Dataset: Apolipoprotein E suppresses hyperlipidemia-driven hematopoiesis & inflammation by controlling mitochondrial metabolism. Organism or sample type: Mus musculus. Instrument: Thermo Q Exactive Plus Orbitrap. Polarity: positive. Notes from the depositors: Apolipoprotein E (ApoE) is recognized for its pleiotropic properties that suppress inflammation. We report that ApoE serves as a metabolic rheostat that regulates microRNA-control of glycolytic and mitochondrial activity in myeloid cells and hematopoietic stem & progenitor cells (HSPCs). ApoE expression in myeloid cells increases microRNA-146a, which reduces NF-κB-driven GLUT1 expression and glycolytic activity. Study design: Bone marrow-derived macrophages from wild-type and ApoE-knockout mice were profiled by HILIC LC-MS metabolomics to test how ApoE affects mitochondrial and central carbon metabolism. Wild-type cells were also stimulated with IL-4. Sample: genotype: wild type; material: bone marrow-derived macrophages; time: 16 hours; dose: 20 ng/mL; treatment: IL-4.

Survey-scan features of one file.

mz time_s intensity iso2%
151.056 487 9.2e4 -
187.108 487 9.1e4 -
84.044 487 9.0e4 -
180.102 487 9.0e4 -
232.118 487 8.6e4 -
232.154 487 8.3e4 -
125.082 487 8.3e4 -
187.096 487 8.3e4 -
158.957 487 8.0e4 -
129.102 487 7.5e4 -
153.066 487 6.9e4 -
165.051 489 1.2e6 -
222.055 489 9.8e5 -
241.049 489 8.4e5 -
178.086 489 7.9e5 -
60.045 489 7.2e5 -
391.072 489 7.1e5 -
118.133 489 6.7e5 -
146.081 489 6.3e5 -
194.117 489 5.7e5 -
224.185 489 5.6e5 -
114.066 489 5.2e5 -
118.093 489 4.9e5 -
130.086 489 4.4e5 -
101.071 489 4.3e5 -
104.071 489 4.0e5 -
140.002 489 3.9e5 -
206.077 489 3.8e5 -
102.055 489 3.5e5 -
74.060 489 3.4e5 -
79.029 489 3.1e5 -
70.065 489 2.9e5 -
282.119 489 2.9e5 -
196.063 489 2.8e5 -
124.087 489 2.8e5 -
202.180 489 2.6e5 -
221.034 489 1.9e5 -
67.042 489 1.9e5 -
69.045 489 1.8e5 -
175.108 489 1.8e5 -
113.107 489 1.8e5 -
375.097 489 1.7e5 -
124.039 489 1.5e5 -
337.142 489 1.5e5 -
131.082 489 1.5e5 -
184.045 489 1.4e5 -
182.102 489 1.3e5 -
199.180 489 1.3e5 -
148.042 489 1.3e5 -
126.055 489 1.2e5 -
105.953 489 1.2e5 -
126.077 489 1.0e5 -
186.112 489 1.0e5 -
444.125 489 1.0e5 -
162.112 489 9.5e4 -
185.021 489 9.4e4 -
246.206 489 8.9e4 -
189.123 489 8.9e4 -
224.088 489 8.3e4 -
116.071 490 9.7e5 26
118.686 490 5.9e5 -
200.023 490 5.7e5 -
328.138 490 5.4e5 -
207.159 490 4.7e5 -
225.072 490 2.7e5 -
183.061 490 2.4e5 -
167.048 490 2.2e5 -
125.071 490 1.9e5 -
199.039 490 1.7e5 -
80.948 490 1.7e5 -
84.081 490 1.7e5 -
120.065 490 1.5e5 -
199.999 490 1.4e5 -
188.128 490 1.1e5 -
127.073 490 1.1e5 -
118.679 490 1.0e5 -
112.062 490 1.0e5 -
100.076 490 8.9e4 -
122.096 490 8.9e4 -
111.067 490 7.8e4 -
118.090 492 1.6e6 80
118.038 492 7.1e5 -
123.055 492 6.2e5 -
118.101 492 5.6e5 -
118.080 492 5.5e5 -
139.050 492 5.3e5 -
247.166 492 4.2e5 -
118.095 492 3.6e5 -
199.001 492 3.1e5 -
213.934 492 3.1e5 -
429.027 492 2.2e5 -
200.996 492 1.7e5 -
61.029 492 1.7e5 -
215.931 492 1.4e5 -
62.060 492 1.2e5 -
111.055 492 8.5e4 -
98.919 494 1.1e6 -
170.854 494 5.5e5 -
244.787 494 4.7e5 -
246.784 494 4.7e5 -
150.977 494 4.4e5 -
237.979 494 4.4e5 -
320.716 494 2.9e5 -
203.031 494 2.7e5 -
114.887 494 2.6e5 -
129.066 494 2.6e5 -
248.781 494 2.4e5 -
137.948 494 2.1e5 -
196.952 494 1.7e5 -
187.126 494 1.5e5 -
338.687 495 1.6e6 -
410.623 495 1.3e6 -
146.165 495 1.0e6 -
412.620 495 1.0e6 -
486.552 495 8.1e5 -
484.555 495 7.0e5 -
266.753 495 6.6e5 -
340.685 495 5.7e5 -
408.625 495 5.6e5 -
294.929 495 5.1e5 -
172.851 495 4.5e5 -
414.617 495 4.1e5 -
84.911 495 3.6e5 -
225.970 495 2.8e5 -
122.964 495 1.3e5 -
219.185 495 1.2e5 -
237.987 495 9.9e4 -
229.974 497 8.5e5 -
182.058 497 6.8e5 -
114.888 497 5.8e5 -
157.039 497 5.8e5 -
177.135 497 4.7e5 -
114.898 497 4.6e5 -
79.987 497 3.5e5 -
231.972 497 3.5e5 -
254.019 497 3.4e5 -
112.899 499 1.1e6 -
458.712 500 1.4e6 -
362.732 500 1.3e6 -
456.714 500 1.3e6 -
434.667 500 7.4e5 -
436.664 500 4.8e5 -
532.645 500 4.7e5 -
213.847 500 4.0e5 -
112.889 500 4.0e5 -
534.642 500 3.9e5 -
432.670 500 3.8e5 -
192.821 500 3.6e5 -
530.647 500 3.5e5 -
136.929 500 3.2e5 -
114.847 500 2.8e5 -
405.857 500 2.7e5 -
316.813 500 2.7e5 -
407.854 500 2.6e5 -
114.879 500 2.5e5 -
730.595 500 2.1e5 -
112.905 500 2.0e5 -
438.662 500 1.8e5 -
112.339 500 1.5e5 -
556.688 502 1.3e6 -
240.883 502 1.2e6 -
164.935 502 1.1e6 -
338.860 502 9.2e5 -
294.834 502 8.4e5 -
654.665 502 8.1e5 -
460.709 502 7.9e5 -
554.691 502 7.8e5 -
558.686 502 6.5e5 -
290.798 502 6.1e5 -
652.668 502 5.1e5 -
656.663 502 5.0e5 -
314.815 502 4.2e5 -
278.951 502 4.1e5 -
630.620 502 3.3e5 -
364.730 502 3.2e5 -
850.616 502 3.0e5 -
728.597 502 3.0e5 -
124.923 502 2.9e5 -
560.682 502 2.8e5 -
632.617 502 2.7e5 -
177.888 502 2.5e5 -
462.706 502 2.4e5 -
852.613 502 2.1e5 -
658.660 502 1.9e5 -
412.791 502 1.9e5 -
628.622 502 1.8e5 -
311.824 502 1.8e5 -
206.982 502 1.8e5 -
158.844 502 1.7e5 -
136.934 504 1.6e6 -
220.901 504 1.5e6 -
362.904 504 1.4e6 -
484.754 504 1.3e6 -
136.936 504 1.2e6 -
205.961 504 1.2e6 -
237.892 504 8.1e5 -
136.932 504 8.0e5 -
114.897 504 7.6e5 -
340.857 504 5.6e5 -
436.836 504 4.2e5 -
